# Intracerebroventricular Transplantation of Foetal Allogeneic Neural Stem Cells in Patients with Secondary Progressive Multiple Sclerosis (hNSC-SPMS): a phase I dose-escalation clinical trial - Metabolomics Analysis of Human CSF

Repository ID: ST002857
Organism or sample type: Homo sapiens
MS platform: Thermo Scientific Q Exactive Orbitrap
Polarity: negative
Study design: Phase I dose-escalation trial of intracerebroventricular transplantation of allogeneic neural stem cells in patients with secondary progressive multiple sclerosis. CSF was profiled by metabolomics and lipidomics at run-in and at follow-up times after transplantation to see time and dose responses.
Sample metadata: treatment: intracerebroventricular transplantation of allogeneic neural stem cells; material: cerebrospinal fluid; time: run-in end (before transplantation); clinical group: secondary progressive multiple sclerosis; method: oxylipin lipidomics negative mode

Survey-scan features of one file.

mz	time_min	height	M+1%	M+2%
541.2659	2.18	2.0e5	33	-
301.9318	2.18	9.9e4	-	-
310.9630	2.18	9.2e4	-	-
146.9224	2.18	8.0e4	-	-
135.0441	2.18	7.2e4	-	-
199.0972	2.18	5.6e4	-	-
137.0234	2.18	3.9e4	-	-
345.9587	2.18	3.2e4	-	-
253.2173	2.18	2.9e4	-	-
680.0772	2.18	2.5e4	-	-
327.1453	2.18	2.4e4	-	-
315.1453	2.18	2.3e4	-	-
299.9348	2.18	2.6e5	-	-
355.9876	2.18	1.1e5	-	-
168.9886	2.18	3.3e4	-	-
211.0974	2.18	3.0e4	-	-
155.1069	2.18	2.7e4	-	-
297.9394	2.18	2.7e4	-	-
307.9843	2.19	2.1e5	-	-
255.1242	2.19	2.8e4	-	-
324.0156	2.19	2.2e4	-	-
121.0284	2.20	1.3e5	-	-
311.9606	2.20	5.2e4	-	-
731.1776	2.20	2.6e4	-	-
377.9510	2.20	2.5e4	-	-
285.1347	2.20	2.4e4	-	-
407.2080	2.20	9.8e4	-	-
422.0709	2.20	5.8e4	-	-
327.9758	2.21	5.8e4	-	-
348.0338	2.21	4.1e4	-	-
185.0997	2.21	3.0e4	-	-
224.0121	2.22	9.1e4	-	-
409.2237	2.22	5.8e4	-	-
257.1033	2.22	4.6e4	-	-
329.9732	2.22	3.9e4	-	-
299.1502	2.22	2.8e4	-	-
572.1125	2.22	2.7e4	-	-
138.0186	2.24	7.1e4	-	-
213.1130	2.24	4.8e4	-	-
539.2502	2.24	1.6e5	28	-
223.3763	2.24	1.1e5	-	-
214.1446	2.24	7.1e4	-	-
495.2240	2.24	2.8e4	-	-
179.0707	2.24	2.5e4	-	-
216.9664	2.24	2.4e4	-	-
459.9992	2.25	8.6e4	-	-
222.6829	2.25	8.3e4	-	-
215.0094	2.25	5.5e4	-	-
573.1093	2.25	3.3e4	-	-
283.0866	2.25	3.1e4	-	-
756.0746	2.25	2.7e4	-	-
595.1213	2.25	2.5e4	-	-
236.9122	2.25	2.4e4	-	-
327.9315	2.25	2.3e4	-	-
535.9970	2.25	2.9e5	38	23
277.0159	2.25	2.6e5	-	-
339.9561	2.25	2.4e5	15	10
242.0378	2.25	2.0e5	-	-
331.9244	2.25	1.6e5	-	-
226.0065	2.25	1.6e5	-	-
243.0358	2.25	1.6e5	-	-
287.0447	2.25	1.5e5	-	-
279.0129	2.25	1.3e5	-	-
227.0042	2.25	1.2e5	-	-
485.9779	2.25	1.2e5	-	-
340.9647	2.25	1.1e5	20	30
365.9040	2.25	1.1e5	22	74
311.0029	2.25	8.4e4	-	-
240.0638	2.25	7.3e4	-	-
291.0162	2.25	7.2e4	-	-
343.9620	2.25	6.6e4	-	-
296.9591	2.25	5.6e4	-	-
330.9261	2.25	5.4e4	-	-
285.0035	2.25	5.0e4	-	-
294.9584	2.25	4.7e4	-	-
507.9596	2.25	4.6e4	-	-
278.0150	2.25	4.5e4	-	-
309.0141	2.25	4.2e4	-	-
331.0710	2.25	3.8e4	-	-
331.0092	2.25	3.7e4	-	-
332.9335	2.25	3.7e4	-	-
383.9829	2.25	3.6e4	-	-
389.9387	2.25	3.3e4	-	-
199.0219	2.25	3.2e4	-	-
335.9610	2.25	3.2e4	-	-
273.1352	2.25	3.0e4	-	-
298.9543	2.25	2.9e4	-	-
283.1190	2.25	2.7e4	-	-
324.9918	2.25	2.6e4	-	-
329.1610	2.25	2.2e4	-	-
238.9316	2.25	2.2e4	-	-
222.6785	2.26	6.7e4	-	-
209.0789	2.26	5.4e4	-	-
330.9362	2.26	4.9e4	-	-
232.9883	2.26	3.4e4	-	-
333.9333	2.26	3.3e4	-	-
297.9563	2.26	2.4e4	-	-
167.0706	2.26	2.2e4	-	-
187.0970	2.27	2.3e5	12	-
270.2157	2.27	2.5e4	-	-
730.1797	2.27	3.5e4	-	-
239.0902	2.27	3.2e4	-	-
145.9662	2.28	2.3e4	-	-
409.2233	2.29	4.0e4	-	-
269.1397	2.29	2.2e4	-	-
645.1309	2.29	2.2e4	-	-
205.8395	2.29	2.2e4	-	-
183.1020	2.30	3.9e4	-	-
189.9563	2.30	2.9e4	-	-
333.9633	2.30	3.8e4	-	-
156.9584	2.30	2.4e4	-	-
171.1019	2.31	2.3e5	10	-
153.0912	2.31	3.6e4	-	-
151.0391	2.31	2.6e4	-	-
361.0236	2.32	1.5e5	16	27
506.0370	2.32	9.4e4	27	-
395.9922	2.32	8.3e4	-	-
387.9607	2.32	7.7e4	-	-
351.1305	2.32	6.6e4	-	-
364.0217	2.32	6.2e4	-	-
261.5394	2.32	5.7e4	-	-
350.9946	2.32	5.1e4	-	-
341.0649	2.32	5.1e4	-	-
551.1482	2.32	5.0e4	-	-
305.0885	2.32	3.9e4	-	-
500.0905	2.32	3.7e4	-	-
487.1832	2.32	3.5e4	-	-
329.0738	2.32	3.4e4	-	-
243.0877	2.32	3.3e4	-	-
480.0583	2.32	3.2e4	-	-
528.0193	2.32	3.1e4	-	-
474.0086	2.32	2.8e4	-	-
351.0684	2.32	2.7e4	-	-
210.9499	2.32	2.4e4	-	-
315.0844	2.32	2.4e4	-	-
452.0452	2.32	2.3e4	-	-
301.0060	2.32	1.5e5	-	-
406.0210	2.32	1.3e5	16	-
385.9636	2.32	1.1e5	-	-
405.1921	2.32	9.2e4	-	-
150.9878	2.32	7.6e4	-	-
329.1761	2.32	6.9e4	-	-
145.0860	2.32	6.8e4	-	-
576.1160	2.32	5.8e4	-	-
259.0828	2.32	5.6e4	-	-
404.0418	2.32	4.8e4	-	-
260.6557	2.32	4.5e4	-	-
303.1455	2.32	4.1e4	-	-
429.0109	2.32	3.5e4	-	-
323.0545	2.32	3.4e4	-	-
612.0931	2.32	3.4e4	-	-
302.0056	2.32	2.9e4	-	-
377.0674	2.32	2.9e4	-	-
421.9403	2.32	2.8e4	-	-
423.9365	2.32	2.7e4	-	-
435.0824	2.32	2.6e4	-	-
282.9950	2.32	2.5e4	-	-
300.0256	2.33	8.0e4	-	-
353.0139	2.33	3.5e4	-	-
301.0235	2.34	6.1e4	-	-
179.9355	2.35	3.7e4	-	-
171.9461	2.35	2.8e4	-	-
149.0598	2.35	2.3e4	-	-
303.9889	2.36	1.6e5	-	-
257.1396	2.36	5.3e4	-	-
335.9167	2.36	2.4e4	-	-
286.9699	2.36	3.5e4	-	-
245.1396	2.36	3.4e4	-	-
172.8293	2.36	2.3e4	-	-
407.2078	2.37	3.1e5	26	-
331.1918	2.37	5.2e4	-	-
397.1781	2.37	4.6e4	-	-
104.9267	2.37	2.5e4	-	-
207.9308	2.37	7.7e4	-	-
481.2447	2.38	3.6e4	-	-
178.9932	2.38	2.5e4	-	-
411.1581	2.39	2.4e5	-	-
413.1550	2.39	7.3e4	30	-
428.0928	2.39	4.2e4	-	-
185.1176	2.41	1.2e5	-	-
412.1616	2.41	5.8e4	-	-
223.3757	2.41	5.2e4	-	-
333.9327	2.41	3.0e4	-	-
197.1177	2.41	2.8e4	-	-
355.0287	2.41	2.6e4	-	-
236.9121	2.41	2.4e4	-	-
365.9038	2.42	3.0e5	21	69
375.9327	2.42	1.9e5	19	48
226.0065	2.42	1.8e5	-	-
242.0377	2.42	1.7e5	-	-
340.9639	2.42	1.6e5	-	-
291.0161	2.42	1.6e5	-	-
277.0158	2.42	1.5e5	-	-
385.9618	2.42	1.5e5	20	-
243.0356	2.42	1.4e5	-	-
357.0079	2.42	1.4e5	-	-
227.0042	2.42	1.2e5	-	-
485.9778	2.42	1.0e5	-	-
582.1415	2.42	9.8e4	-	-
287.0447	2.42	9.0e4	-	-
